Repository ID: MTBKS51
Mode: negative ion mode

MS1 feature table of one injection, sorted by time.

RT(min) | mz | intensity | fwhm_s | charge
2.83 | 1188.859 | 6.1e0 | 3 | -
2.84 | 360.007 | 2.4e1 | 3 | -
2.84 | 210.953 | 6.1e0 | 5 | -
2.86 | 452.032 | 2.1e1 | 6 | -
2.86 | 977.346 | 1.3e1 | 5 | -
2.87 | 414.086 | 5.6e1 | 2 | -
2.87 | 509.069 | 9.1e0 | 2 | -
2.88 | 226.036 | 6.1e0 | 4 | -
2.88 | 161.897 | 4.6e0 | 6 | -
2.89 | 438.051 | 1.3e1 | 5 | -
2.90 | 847.269 | 1.0e1 | 3 | -
2.91 | 103.924 | 1.6e1 | 3 | -
2.91 | 671.224 | 1.2e1 | 3 | -
2.92 | 600.075 | 3.1e1 | 3 | -
2.93 | 598.084 | 2.6e1 | 3 | -
2.93 | 583.097 | 1.1e1 | 4 | -
2.93 | 549.181 | 9.1e0 | 3 | -
2.93 | 595.164 | 7.4e0 | 4 | -
2.93 | 565.042 | 8.1e0 | 3 | -
2.93 | 112.985 | 7.1e0 | 6 | -
2.94 | 190.928 | 1.0e1 | 4 | -
2.94 | 162.895 | 5.1e0 | 4 | -
2.95 | 162.984 | 1.2e1 | 10 | -
2.96 | 134.989 | 1.1e1 | 17 | -
2.96 | 569.176 | 1.0e1 | 4 | -
2.96 | 173.876 | 8.1e0 | 5 | -
2.97 | 206.980 | 1.3e1 | 6 | -
2.97 | 730.219 | 7.1e0 | 3 | -
2.98 | 503.140 | 1.5e1 | 2 | -
2.98 | 178.985 | 1.1e1 | 4 | -
2.98 | 619.273 | 6.1e0 | 4 | -
2.99 | 386.060 | 2.8e1 | 2 | -
3.00 | 346.000 | 4.3e1 | 2 | -
3.00 | 103.921 | 1.3e1 | 7 | -
3.01 | 162.980 | 9.1e0 | 4 | -
3.02 | 116.930 | 2.5e1 | 9 | -
3.02 | 101.946 | 7.1e0 | 3 | -
3.03 | 161.054 | 3.8e0 | 4 | -
3.04 | 429.143 | 2.6e1 | 3 | -
3.04 | 146.940 | 1.2e1 | 7 | -
3.04 | 474.191 | 8.1e0 | 5 | -
3.04 | 847.311 | 6.1e0 | 3 | -
3.04 | 115.924 | 5.1e0 | 5 | -
3.04 | 223.067 | 8.8e0 | 3 | -
3.05 | 178.980 | 1.3e1 | 3 | -
3.09 | 112.987 | 9.2e0 | 5 | -
3.10 | 408.041 | 5.1e1 | 3 | -
3.10 | 306.078 | 2.0e1 | 5 | -
3.12 | 152.897 | 3.7e1 | 4 | -
3.12 | 785.089 | 2.7e1 | 3 | -
3.13 | 195.035 | 4.3e1 | 2 | -
3.13 | 731.955 | 4.2e1 | 3 | -
3.13 | 993.971 | 4.2e1 | 2 | -
3.13 | 1331.064 | 3.6e1 | 3 | -
3.13 | 1262.146 | 3.5e1 | 2 | -
3.13 | 168.893 | 2.2e1 | 3 | -
3.14 | 372.044 | 5.6e1 | 5 | -
3.14 | 857.087 | 5.2e1 | 3 | -
3.14 | 514.961 | 3.7e1 | 5 | -
3.14 | 424.198 | 3.7e1 | 4 | -
3.14 | 440.035 | 3.2e1 | 4 | -
3.14 | 668.898 | 2.0e1 | 3 | -
3.14 | 115.920 | 1.1e1 | 4 | -
3.14 | 209.892 | 1.0e1 | 4 | -
3.14 | 325.490 | 8.1e0 | 5 | -
3.15 | 490.977 | 6.2e1 | 5 | -
3.15 | 910.004 | 4.4e1 | 3 | -
3.15 | 911.997 | 1.7e1 | 4 | -
3.15 | 422.654 | 2.2e1 | 3 | -
3.16 | 325.140 | 4.8e1 | 2 | -
3.17 | 101.024 | 1.2e1 | 4 | -
3.18 | 103.924 | 9.1e0 | 4 | -
3.21 | 152.011 | 5.5e1 | 3 | -
3.21 | 109.031 | 2.1e1 | 3 | -
3.26 | 598.088 | 1.1e1 | 3 | -
3.27 | 270.874 | 4.1e0 | 4 | -
3.28 | 206.980 | 1.3e1 | 4 | -
3.28 | 771.159 | 4.1e0 | 5 | -
3.29 | 388.071 | 5.5e1 | 4 | -
3.30 | 727.206 | 8.5e0 | 3 | -
3.31 | 767.124 | 2.4e1 | 3 | -
3.32 | 103.923 | 1.2e1 | 6 | -
3.32 | 539.107 | 8.1e0 | 4 | -
3.32 | 1297.461 | 6.1e0 | 3 | -
3.32 | 174.880 | 6.1e0 | 5 | -
3.32 | 101.946 | 4.1e0 | 4 | -
3.32 | 137.010 | 4.6e1 | 7 | -
3.32 | 162.985 | 1.4e1 | 4 | -
3.33 | 102.954 | 1.7e1 | 5 | -
3.35 | 102.950 | 2.0e1 | 14 | -
3.35 | 262.859 | 6.1e0 | 5 | -
3.35 | 112.983 | 5.1e0 | 4 | -
3.35 | 619.995 | 4.1e0 | 5 | -
3.36 | 183.012 | 1.7e1 | 5 | -
3.37 | 784.141 | 6.0e1 | 22 | -
3.37 | 896.796 | 5.1e0 | 4 | -
3.38 | 371.098 | 3.4e1 | 4 | -
3.39 | 562.068 | 4.7e1 | 2 | -
3.39 | 565.032 | 9.1e0 | 3 | -
3.40 | 642.978 | 4.3e1 | 3 | -
